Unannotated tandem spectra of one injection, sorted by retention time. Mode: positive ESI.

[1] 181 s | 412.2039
184.074 100
125.000 12
276.168 12
194.093 9
104.107 8
130.060 8
103.058 8
128.037 8
211.131 8
228.176 8
337.175 8
202.070 8
317.181 8
177.035 7
321.895 7
181.067 7
204.906 7
356.070 7
234.874 7
390.084 7
145.056 7
186.079 7
213.100 7
340.230 7
121.101 7
322.377 7
308.214 7
110.070 6

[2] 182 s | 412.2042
184.072 100
124.996 26
238.933 23
115.074 22
89.042 21
136.072 21
368.245 20
274.770 20
154.075 19
221.131 19
224.935 19
368.200 19
354.832 19
300.031 19
293.135 18
359.842 18
192.133 18
199.071 17
277.820 17
177.093 17
234.932 17
120.078 16
114.101 16
135.115 16
217.110 16
98.063 16
250.151 16
321.202 16

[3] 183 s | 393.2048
393.210 100
120.083 16
285.956 13
276.125 12
169.167 12
124.091 11
116.016 11
217.081 10
291.913 10
312.052 10
175.126 10
262.136 10
173.132 10
142.037 9
273.074 9
313.203 9
129.100 9
215.088 9
223.157 9
304.908 9
229.136 9
309.169 9
121.083 9
126.101 9
226.170 8
193.119 8
276.935 8
162.106 8

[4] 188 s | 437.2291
437.231 100
381.192 18
205.108 18
212.072 18
354.854 17
136.077 17
291.903 16
306.170 16
419.663 16
233.045 16
287.159 16
120.082 16
271.124 16
323.188 16
267.121 15
339.199 15
181.085 15
248.053 15
167.149 14
308.144 14
347.191 14
269.161 14
318.021 14
183.145 14
219.085 14
169.092 14
267.076 14
355.064 14

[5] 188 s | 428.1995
184.073 100
185.077 25
125.002 21
283.186 17
215.141 16
270.940 16
129.104 16
144.075 16
169.056 15
426.170 15
323.138 15
162.928 14
120.078 14
152.038 13
161.036 13
161.097 13
226.154 13
241.072 13
274.035 13
140.146 13
428.202 13
131.095 13
162.023 13
221.083 13
224.064 12
404.230 12
218.958 12
347.154 12

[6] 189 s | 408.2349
408.238 100
185.130 20
350.731 20
265.232 19
176.112 18
315.182 18
342.697 18
351.708 18
399.226 18
306.090 17
301.004 17
255.143 17
368.249 17
98.059 16
116.069 16
217.136 16
337.095 16
394.166 16
180.082 16
330.908 16
337.208 16
303.186 15
170.093 15
294.958 15
135.115 15
221.048 15
380.789 15
350.705 14

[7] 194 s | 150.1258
135.103 100
134.096 30
120.081 24
136.105 14
150.126 11
134.939 9
118.066 9
130.040 6
119.069 6
107.073 5
106.069 5
116.056 5
121.088 5
94.065 5
108.081 5
116.928 4
138.094 4
132.006 4
130.983 4
122.095 4
146.105 4
118.925 3
117.929 3
136.851 2
137.147 2

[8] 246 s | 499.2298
120.080 100
188.072 42
205.098 39
267.149 30
160.066 18
212.026 18
340.167 18
311.072 18
237.143 18
182.118 16
159.095 16
255.051 16
206.100 16
312.903 16
477.154 15
497.365 15
307.125 15
352.126 15
164.079 15
121.084 15
381.978 14
149.096 14
192.069 14
309.208 14
315.931 14
323.135 14
160.991 13
173.096 13

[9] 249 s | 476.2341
184.074 100
359.959 16
151.982 16
328.080 15
338.056 15
223.083 13
292.053 13
124.995 12
349.167 12
368.119 12
173.017 11
251.942 11
315.097 11
130.092 11
389.223 11
396.228 11
196.175 10
354.412 10
184.127 10
358.937 10
291.118 9
292.863 9
385.108 9
421.238 9
224.059 8
376.718 7
324.829 7
459.181 6

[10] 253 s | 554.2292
277.179 100
351.215 47
249.185 40
278.184 27
137.058 26
352.218 22
281.131 20
295.187 16
369.230 16
231.173 15
250.202 15
166.081 14
285.173 14
197.122 13
234.021 13
383.193 13
405.885 13
185.076 13
424.263 13
415.179 12
232.183 12
296.056 12
138.060 11
445.262 11
517.071 11
149.138 11
221.192 11
263.130 11

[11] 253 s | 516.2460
516.252 100
99.090 21
215.124 20
221.113 20
160.098 18
299.115 18
301.094 18
355.226 18
361.131 17
158.065 17
166.060 16
465.261 16
468.848 15
284.998 15
322.098 14
442.225 14
514.166 14
342.934 14
313.182 14
383.025 14
413.170 14
497.289 14
151.071 13
202.067 13
229.127 13
269.070 13
276.869 13
457.239 13

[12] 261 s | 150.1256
135.104 100
120.080 43
134.097 42
150.128 17
106.065 10
136.108 7
134.993 5
107.070 5
134.944 4
127.077 4
115.055 4
148.115 4
118.067 3
121.092 3
90.979 3
105.061 3
119.068 3
143.955 3
136.156 2
136.961 2

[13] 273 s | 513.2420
120.080 100
202.085 74
219.115 57
121.084 33
203.090 32
159.092 21
267.146 20
366.175 19
186.142 17
328.130 15
284.918 14
368.198 13
161.084 13
220.116 13
281.959 13
373.896 13
412.939 13
318.942 13
374.851 13
108.044 12
123.079 12
132.079 12
308.169 12
327.079 12
400.833 12
410.904 12
268.155 12
449.134 12

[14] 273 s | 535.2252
535.227 100
129.102 67
120.083 32
366.030 20
293.163 19
363.924 19
134.988 18
202.067 18
392.963 17
395.848 17
141.072 17
188.960 16
310.977 16
341.987 16
333.160 15
428.953 15
289.132 15
400.366 15
164.993 15
408.065 15
355.128 14
437.236 14
475.239 14
135.076 13
411.323 13
444.179 13
445.111 13
189.034 12

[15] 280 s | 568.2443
277.177 100
351.215 70
231.176 18
235.174 16
383.239 16
249.178 15
278.185 13
384.243 13
420.055 13
133.099 12
241.166 12
139.030 11
304.901 11
279.206 11
167.109 11
251.138 10
565.244 10
111.041 10
203.178 10
205.205 10
207.129 10
250.193 10
355.143 10
137.059 9
221.191 9
281.108 9
396.339 9
332.975 9

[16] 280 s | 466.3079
412.283 100
213.162 86
337.251 83
199.149 70
413.285 56
338.259 53
227.141 44
319.239 37
320.245 30
158.080 29
241.193 29
133.100 27
290.182 24
149.098 22
183.117 22
125.093 21
224.126 20
209.133 20
212.130 19
263.174 19
159.117 18
131.085 18
171.121 18
355.257 18
358.225 18
295.240 17
241.159 17
215.147 16

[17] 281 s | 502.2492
238.160 100
162.023 99
341.185 81
144.011 64
486.247 51
376.078 48
143.027 46
245.066 46
130.052 44
161.127 44
169.103 43
171.102 42
200.047 42
177.083 41
181.155 41
211.152 41
257.172 41
256.167 40
235.097 39
291.061 39
360.931 39
411.283 38
250.146 37
409.195 37
97.010 36
128.037 36
248.069 35
180.171 34

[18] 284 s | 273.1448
107.084 100
213.134 84
113.969 72
127.111 72
149.004 69
128.046 68
189.105 67
216.085 67
221.937 67
105.069 65
231.145 64
144.015 62
91.049 61
209.124 61
141.043 60
212.151 60
235.119 60
127.032 59
198.106 59
228.110 59
240.122 59
210.106 58
222.130 58
245.231 57
271.190 57

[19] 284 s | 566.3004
184.072 100
277.185 18
351.215 16
352.205 16
481.493 12
125.002 11
250.189 11
221.116 10
309.211 10
137.058 10
420.887 10
129.095 9
171.122 9
256.136 9
529.284 9
252.939 8
478.811 8
135.009 8
295.187 8
504.273 8
358.018 8
286.078 8
405.215 8
458.222 8
411.150 8
258.143 7
349.968 7
357.077 7

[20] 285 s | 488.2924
488.298 100
470.300 23
315.005 20
377.929 19
281.134 19
366.968 19
215.059 19
486.322 19
146.033 18
197.087 18
324.887 18
371.054 18
109.027 18
233.900 17
258.172 17
427.174 17
353.877 17
443.216 17
483.763 16
175.988 16
419.211 16
345.160 15
414.263 15
297.167 15
179.043 15
206.971 15
361.230 14
377.194 14

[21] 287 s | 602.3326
184.073 100
373.674 19
405.100 16
566.326 16
400.248 14
158.138 13
185.077 13
185.117 13
293.187 13
459.216 13
132.102 13
129.107 13
262.104 13
600.249 13
321.199 12
477.302 12
105.111 12
240.187 11
161.097 11
197.130 11
396.871 11
428.257 11
248.979 10
564.289 10
365.254 10
374.035 10
468.887 10
299.126 10

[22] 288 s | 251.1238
149.060 100
121.030 54
158.926 27
209.052 20
94.065 18
145.949 18
211.907 18
99.986 18
171.047 17
124.991 15
152.076 15
152.951 15
206.121 15
146.917 14
84.958 13
149.082 12
150.055 12
137.107 11
117.071 10
98.982 9
193.016 6
123.932 5

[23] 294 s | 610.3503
524.284 100
525.288 49
104.104 29
184.075 27
195.096 26
183.113 26
507.276 26
315.196 24
607.265 21
418.039 21
248.161 19
489.849 19
506.272 18
551.242 17
291.122 17
207.137 16
208.078 16
217.125 16
266.111 16
364.118 16
201.124 16
144.066 16
121.086 15
360.122 15
403.299 15
107.980 15
132.111 15
251.166 15

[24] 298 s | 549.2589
549.267 100
440.181 14
285.180 11
117.957 10
547.248 10
305.151 10
275.091 9
402.979 9
244.985 9
387.212 9
439.154 9
424.267 9
115.960 9
303.193 9
157.041 9
283.033 8
491.180 8
107.082 8
161.100 8
380.164 8
279.116 8
259.076 8
438.223 8
515.159 8
282.866 7
343.077 7
358.121 7
479.043 7

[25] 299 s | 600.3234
184.073 100
104.107 16
185.071 12
600.320 11
105.113 10
333.222 9
417.262 9
345.248 9
398.899 9
193.083 8
223.169 8
265.103 8
311.936 8
125.002 8
313.185 8
410.868 8
416.169 8
554.813 8
273.947 7
224.095 7
237.168 7
369.882 7
425.264 7
453.078 7
251.176 7
317.213 7
357.164 7
439.194 7

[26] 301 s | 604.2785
184.074 100
327.230 43
345.243 38
155.106 34
137.099 28
402.273 25
401.271 23
156.110 22
175.110 21
173.130 20
157.101 19
151.114 19
213.129 18
229.152 18
418.043 17
211.149 16
191.144 16
230.162 15
239.121 15
133.102 15
172.121 14
545.026 14
193.130 14
139.109 13
326.165 12
189.143 12
109.101 12
231.116 12

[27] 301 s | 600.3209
184.073 100
186.077 16
155.107 14
117.068 9
185.075 9
239.152 8
239.050 7
143.102 7
224.129 7
173.015 7
247.120 7
328.845 7
399.213 7
195.121 7
317.912 7
217.157 6
583.326 6
191.138 6
584.312 6
168.074 6
243.148 6
187.112 6
429.142 6
437.269 6
261.219 6
333.862 6
383.209 6
401.275 6

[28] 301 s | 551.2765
551.278 100
549.272 37
358.122 12
442.491 8
295.122 8
298.052 8
439.161 7
451.491 7
531.232 7
259.068 7
298.946 6
518.344 6
403.279 6
153.051 6
441.176 6
125.015 6
117.957 5
235.131 5
536.354 5
237.097 5
463.134 5
511.453 5
533.268 5
139.034 5
316.045 5
391.177 5
408.841 5
184.030 5

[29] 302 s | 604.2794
184.073 100
137.093 29
185.076 22
155.104 21
201.132 21
419.273 20
401.271 16
345.239 15
127.115 14
434.875 14
488.295 14
124.995 14
502.843 13
169.067 13
249.158 13
331.151 13
352.250 13
135.120 13
380.921 13
463.228 13
109.114 12
147.117 12
184.232 12
389.169 11
131.084 11
151.110 11
190.174 11
217.122 11

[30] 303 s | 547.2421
387.212 100
157.113 88
338.243 80
115.962 77
184.076 77
195.068 75
452.019 75
282.109 74
325.224 74
351.238 74
358.123 74
441.169 74
205.123 72
330.905 72
204.058 71
158.060 70
327.122 68
307.028 67
316.059 67
323.207 67
311.163 64
317.894 64
327.082 64
406.298 64
249.155 61
275.084 61
495.108 61
371.886 59

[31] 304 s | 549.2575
547.254 100
387.212 75
358.130 63
133.094 59
359.145 58
341.130 56
232.065 54
314.221 51
330.919 50
375.210 50
316.915 49
281.137 48
515.136 47
534.277 45
546.596 44
380.874 43
104.103 42
203.047 42
233.124 41
184.076 40
366.857 40
255.108 39
262.923 39
192.939 38
411.162 37
292.893 36
329.061 35
326.079 34

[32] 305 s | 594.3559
594.363 100
104.106 47
305.211 32
416.224 26
411.268 24
296.234 18
576.345 18
104.127 17
371.414 16
161.130 16
508.872 16
181.118 14
105.108 14
178.101 13
346.196 13
107.972 13
298.932 13
205.151 13
234.131 13
287.125 13
380.253 13
551.372 13
245.063 12
296.114 12
252.148 12
260.210 12
306.205 12
401.167 12

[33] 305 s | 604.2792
184.072 100
155.107 33
104.109 26
131.089 23
137.093 21
345.240 21
203.158 18
327.230 18
107.970 17
95.089 15
149.101 15
281.233 15
223.151 14
236.084 14
185.078 14
156.109 14
241.156 13
362.054 13
161.092 13
262.925 13
501.144 13
419.288 13
229.043 12
547.249 12
205.162 12
421.288 12
460.863 12
109.103 11

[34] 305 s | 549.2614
549.266 100
547.247 19
115.958 11
387.210 11
104.113 9
456.519 8
395.234 8
108.994 7
193.049 7
385.207 7
247.092 7
150.065 7
207.097 7
546.164 7
227.110 7
327.194 7
378.249 7
331.151 6
345.115 6
429.223 6
423.820 6
435.340 6
333.095 6
354.187 6
358.116 6
233.106 6
479.194 6
143.085 5

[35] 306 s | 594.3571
594.362 100
132.100 25
104.106 23
305.212 14
592.358 13
306.219 12
576.353 11
184.070 11
379.252 10
102.036 9
442.030 8
372.908 8
384.191 8
537.354 7
343.059 7
242.159 7
250.177 7
98.102 7
437.835 7
259.212 7
280.911 7
221.155 6
252.148 6
535.230 6
178.109 6
359.186 6
459.509 6
480.302 6

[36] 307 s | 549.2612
549.265 100
547.253 24
385.186 14
287.034 8
259.082 8
320.874 7
358.126 7
388.207 7
132.106 7
387.219 7
394.475 7
185.040 7
262.933 7
349.231 7
117.957 6
197.071 6
311.163 6
145.102 6
351.179 6
433.113 6
157.046 6
293.057 6
313.168 6
384.878 6
185.084 6
331.227 6
275.041 5
285.085 5

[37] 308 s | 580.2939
397.234 100
395.218 69
519.208 63
521.227 57
398.247 43
522.241 37
146.982 33
396.226 23
578.378 20
520.210 19
184.073 18
393.124 17
181.032 16
522.316 15
185.095 14
183.057 13
331.090 13
109.102 13
161.097 13
322.023 13
330.082 13
326.079 13
428.240 13
240.104 13
323.192 13
189.149 12
271.052 12
211.149 12

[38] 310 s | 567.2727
441.174 100
439.169 53
442.182 40
440.164 22
557.755 19
495.255 18
321.167 18
262.924 18
430.170 17
375.141 17
226.946 17
470.824 17
567.266 16
454.210 16
549.262 16
132.984 16
272.089 16
358.119 16
458.227 16
184.079 15
301.087 15
276.092 15
416.165 14
109.066 14
185.052 14
313.171 14
314.211 14
278.913 14

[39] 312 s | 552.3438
104.107 100
550.339 62
534.347 60
132.101 45
535.342 23
184.073 21
252.142 12
115.965 10
431.215 10
549.254 10
178.107 9
253.132 8
124.937 8
177.086 8
63.032 8
133.111 8
525.026 8
239.096 8
536.358 8
228.059 8
284.136 7
291.190 7
326.061 7
107.085 7
313.178 7
221.051 7
236.142 7
288.916 7

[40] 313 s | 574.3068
184.072 100
513.246 13
519.209 12
185.074 11
333.266 11
357.883 11
517.226 10
381.232 10
131.082 10
157.099 10
178.107 10
293.177 10
107.966 9
157.081 9
263.094 9
435.989 9
490.831 9
188.140 9
293.126 9
395.227 8
327.108 8
560.358 8
326.190 8
350.136 8
379.052 8
448.205 8
379.149 7
386.794 7

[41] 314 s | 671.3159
671.323 100
669.326 9
105.076 7
223.136 7
120.087 7
281.138 6
243.135 6
669.294 6
394.111 6
157.093 6
294.002 6
668.220 6
473.973 5
300.204 5
226.952 5
487.961 5
208.146 5
284.142 5
558.028 5
606.358 5
212.899 5
465.806 5
335.078 5
536.741 5
119.088 5
557.116 5
475.208 4
425.124 4

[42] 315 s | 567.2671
442.242 100
132.103 26
441.175 22
216.190 21
203.053 20
360.137 20
387.132 19
387.165 17
444.237 16
331.108 16
402.967 16
534.365 16
414.247 15
167.067 15
226.958 15
511.183 15
505.232 15
547.256 15
259.995 14
367.177 14
312.123 14
550.335 14
519.210 14
397.239 13
413.158 13
549.271 13
565.263 13
156.033 13

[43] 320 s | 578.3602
132.101 100
576.345 85
561.356 77
104.106 74
560.349 51
195.043 41
291.054 40
236.932 36
210.086 36
204.041 35
488.576 35
308.931 35
209.135 33
247.114 32
395.210 32
178.101 32
299.142 30
388.188 30
513.159 30
224.097 29
449.821 28
337.106 27
441.189 27
465.231 27
471.190 27
253.141 26
298.097 26
397.227 26

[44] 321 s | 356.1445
275.122 100
293.053 56
156.036 47
228.059 36
147.029 35
194.094 34
182.035 27
149.010 24
131.003 22
191.019 21
203.022 20
219.052 18
261.032 18
200.041 17
347.148 16
170.995 15
277.108 15
142.997 15
311.063 13
121.016 13
159.000 13
237.062 13
294.061 13
162.132 12
120.024 11
153.049 11
165.036 11
259.075 11

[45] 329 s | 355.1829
156.037 100
147.031 51
315.161 38
289.213 33
125.017 26
138.029 24
165.036 23
219.017 23
139.112 22
132.024 22
217.031 22
277.124 22
293.056 22
212.090 22
109.019 21
149.013 21
165.082 21
230.935 21
157.021 20
236.056 20
119.086 19
131.003 19
145.104 19
168.984 19
123.118 18
133.103 18
112.990 18
128.984 18

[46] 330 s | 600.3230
184.072 100
185.075 14
539.277 11
431.132 11
445.342 10
509.021 10
261.074 10
239.091 10
392.174 10
391.134 10
209.017 9
421.251 9
90.981 9
474.205 9
389.155 9
468.926 8
474.311 8
528.827 8
260.110 8
327.100 8
373.150 8
279.129 8
233.112 8
541.278 8
291.156 7
375.110 7
466.842 7
313.118 7

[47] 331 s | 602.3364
184.073 100
104.108 17
185.078 13
256.096 8
395.209 6
279.182 5
545.221 5
240.098 5
72.047 4
474.220 4
289.146 4
569.359 4
476.237 4
479.256 4
314.123 4
355.158 4
415.114 4
166.060 4
326.133 4
541.346 4
221.158 4
236.038 4
290.162 4
414.263 4
119.086 3
352.142 3
421.224 3
186.077 3

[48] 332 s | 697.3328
697.338 100
351.246 7
695.330 6
212.096 5
346.406 5
371.185 5
379.203 5
263.175 5
337.252 5
288.990 5
276.942 5
104.109 5
385.186 5
356.180 5
680.748 5
367.242 4
327.115 4
534.135 4
576.021 4
366.964 4
388.890 4
530.347 4
535.331 4
259.113 4
488.277 4
509.164 4
179.043 4
221.143 4

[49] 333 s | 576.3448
576.353 100
104.109 42
107.964 23
132.104 22
184.067 16
390.304 15
178.109 15
559.430 14
146.101 14
305.130 14
292.216 14
103.044 13
263.178 13
407.201 13
397.274 13
260.929 12
419.179 12
185.092 12
529.225 12
287.072 11
404.943 11
545.384 11
259.918 11
513.895 11
323.146 10
329.856 10
105.949 10
402.196 10

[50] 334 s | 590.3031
184.072 100
387.290 64
331.260 41
388.292 39
406.306 37
503.283 26
203.180 24
179.146 23
104.105 22
129.056 22
196.114 22
131.086 21
313.256 21
175.147 21
346.186 20
405.297 20
197.128 19
215.180 18
285.250 16
217.195 15
186.079 15
203.005 15
149.133 15
251.204 15
308.075 15
271.250 15
187.115 14
260.049 14

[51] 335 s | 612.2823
207.996 100
387.288 27
184.073 24
120.965 24
427.281 23
409.263 17
594.290 17
507.249 16
209.001 15
204.180 14
215.179 14
257.182 14
139.001 14
388.301 14
159.085 13
297.970 13
240.094 13
409.336 13
139.072 12
427.334 12
551.255 12
552.274 12
225.067 12
107.963 12
448.080 12
477.188 12
532.255 12
508.253 11

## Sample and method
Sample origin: Acropora yongei
Acquired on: maXis
Extract: 70% methanol
Material: coral tissue extract
Method: C18 UPLC, positive ESI, maXis Q-TOF
Study: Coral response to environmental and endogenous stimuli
